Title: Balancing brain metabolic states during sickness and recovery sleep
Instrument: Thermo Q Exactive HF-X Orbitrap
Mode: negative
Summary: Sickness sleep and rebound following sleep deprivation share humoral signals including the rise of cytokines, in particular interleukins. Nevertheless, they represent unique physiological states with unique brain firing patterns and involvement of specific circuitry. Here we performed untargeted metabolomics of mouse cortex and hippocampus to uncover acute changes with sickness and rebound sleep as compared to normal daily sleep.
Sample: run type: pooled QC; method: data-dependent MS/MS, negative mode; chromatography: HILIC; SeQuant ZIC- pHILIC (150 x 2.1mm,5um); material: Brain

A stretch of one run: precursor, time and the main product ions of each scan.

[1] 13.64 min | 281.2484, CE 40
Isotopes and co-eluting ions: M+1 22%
232.1931(6)
258.0255(4)
281.2486(100)

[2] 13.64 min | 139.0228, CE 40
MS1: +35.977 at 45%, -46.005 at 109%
62.9639(14)
67.0829(3)
78.9588(18)
108.0209(3)
109.0249(36)
111.0085(9)
139.0232(100)

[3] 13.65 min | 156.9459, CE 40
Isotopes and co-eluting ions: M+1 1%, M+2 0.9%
78.9589(100)
156.9460(88)

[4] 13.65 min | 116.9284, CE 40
74.0247(5)
78.9590(30)
100.9257(100)

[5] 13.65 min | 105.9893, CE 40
59.9963(100)
78.9589(44)
105.9891(13)

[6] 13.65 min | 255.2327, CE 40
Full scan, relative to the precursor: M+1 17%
78.9590(100)
158.9253(21)
176.9359(4)
178.8845(20)
196.8948(58)
226.8605(27)
241.8479(26)
244.8712(12)

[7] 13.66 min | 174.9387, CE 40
78.9589(41)
156.9459(100)

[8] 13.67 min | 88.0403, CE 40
61.9350(5)
73.9057(4)
78.9590(69)
80.9632(57)
88.0402(100)

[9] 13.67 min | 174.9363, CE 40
78.9589(43)
156.9460(100)

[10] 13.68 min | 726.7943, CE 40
78.9589(9)
156.9461(12)
276.8898(11)
278.8685(23)
338.8573(8)
356.8564(42)
374.8668(100)
550.8314(23)

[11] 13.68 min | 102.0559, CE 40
73.0295(21)
100.0402(5)
102.0556(100)

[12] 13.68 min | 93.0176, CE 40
65.0396(31)
73.0114(49)
74.9906(100)
76.9876(50)
